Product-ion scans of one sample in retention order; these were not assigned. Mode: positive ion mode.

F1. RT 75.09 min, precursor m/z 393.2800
peak_mz=238.0977 | i=23.7
peak_mz=252.1133 | i=93.3
peak_mz=253.1212 | i=46.9
peak_mz=266.1291 | i=25.4
peak_mz=308.1754 | i=5.4
peak_mz=378.2538 | i=47.4
peak_mz=393.2767 | i=100.0

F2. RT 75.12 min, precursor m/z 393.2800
peak_mz=238.0977 | i=25.6
peak_mz=252.1133 | i=87.6
peak_mz=253.1210 | i=47.4
peak_mz=266.1288 | i=21.4
peak_mz=322.1921 | i=3.8
peak_mz=350.2222 | i=3.9
peak_mz=378.2539 | i=46.9
peak_mz=393.2767 | i=100.0

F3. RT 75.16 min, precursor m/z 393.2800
peak_mz=238.0972 | i=24.0
peak_mz=252.1133 | i=80.7
peak_mz=253.1209 | i=44.2
peak_mz=266.1292 | i=20.1
peak_mz=378.2540 | i=40.4
peak_mz=393.2769 | i=100.0

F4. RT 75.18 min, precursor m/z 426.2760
peak_mz=161.0709 | i=17.2
peak_mz=177.0657 | i=15.7
peak_mz=179.0820 | i=14.8
peak_mz=200.0947 | i=19.1
peak_mz=228.0894 | i=21.2
peak_mz=248.2014 | i=12.8
peak_mz=252.1131 | i=22.5
peak_mz=253.1215 | i=17.5
peak_mz=268.1089 | i=5.2
peak_mz=378.2541 | i=11.4
peak_mz=393.2775 | i=100.0
peak_mz=398.2812 | i=4.8
peak_mz=408.2694 | i=33.9
peak_mz=426.2764 | i=14.3

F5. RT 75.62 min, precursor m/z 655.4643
peak_mz=57.9726 | i=3.3
peak_mz=76.9370 | i=3.3
peak_mz=108.0610 | i=3.6
peak_mz=148.1003 | i=3.8
peak_mz=162.9911 | i=3.8
peak_mz=168.8495 | i=4.1
peak_mz=392.2722 | i=33.3
peak_mz=417.1745 | i=4.7
peak_mz=536.5706 | i=4.5
peak_mz=596.4199 | i=14.7
peak_mz=655.4577 | i=100.0

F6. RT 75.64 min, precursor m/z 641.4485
peak_mz=70.0923 | i=2.1
peak_mz=356.6507 | i=2.1
peak_mz=390.2537 | i=2.9
peak_mz=444.2661 | i=10.2
peak_mz=455.2583 | i=3.9
peak_mz=470.2800 | i=16.2
peak_mz=569.4219 | i=3.7
peak_mz=596.4208 | i=68.0
peak_mz=613.4481 | i=19.0
peak_mz=624.4072 | i=2.6
peak_mz=641.4431 | i=100.0

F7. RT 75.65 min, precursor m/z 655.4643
peak_mz=118.1283 | i=4.3
peak_mz=277.7839 | i=5.3
peak_mz=392.2711 | i=28.3
peak_mz=584.4570 | i=5.9
peak_mz=596.4207 | i=21.0
peak_mz=655.4569 | i=100.0

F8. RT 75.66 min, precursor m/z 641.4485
peak_mz=444.2654 | i=9.1
peak_mz=470.2827 | i=16.3
peak_mz=596.4211 | i=67.6
peak_mz=613.4492 | i=15.7
peak_mz=624.4155 | i=8.1
peak_mz=641.4427 | i=100.0

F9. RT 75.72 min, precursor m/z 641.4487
peak_mz=147.0790 | i=2.7
peak_mz=225.9252 | i=2.4
peak_mz=282.1000 | i=2.2
peak_mz=432.2647 | i=2.4
peak_mz=444.2671 | i=4.7
peak_mz=470.2787 | i=18.2
peak_mz=596.4211 | i=66.8
peak_mz=613.4479 | i=19.2
peak_mz=624.4125 | i=8.9
peak_mz=641.4419 | i=100.0

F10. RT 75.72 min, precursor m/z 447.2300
peak_mz=51.9468 | i=0.7
peak_mz=55.0666 | i=0.8
peak_mz=59.0503 | i=14.2
peak_mz=103.0760 | i=1.6
peak_mz=117.0912 | i=1.8
peak_mz=155.1478 | i=1.1
peak_mz=322.1804 | i=1.1
peak_mz=324.1567 | i=9.8
peak_mz=333.9422 | i=1.2
peak_mz=339.1809 | i=18.8
peak_mz=363.9943 | i=1.1
peak_mz=447.2261 | i=100.0

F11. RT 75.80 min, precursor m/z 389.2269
peak_mz=118.0657 | i=31.5
peak_mz=160.0765 | i=11.5
peak_mz=244.1699 | i=100.0

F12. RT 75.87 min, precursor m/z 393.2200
peak_mz=94.0295 | i=100.0
peak_mz=252.1152 | i=3.8
peak_mz=351.2066 | i=40.1

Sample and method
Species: Streptomyces coelicolor
Mass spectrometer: Diones UltiMate 3000
Preparation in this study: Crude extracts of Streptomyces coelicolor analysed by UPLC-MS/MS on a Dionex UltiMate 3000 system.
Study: Streptomyces data August 2019
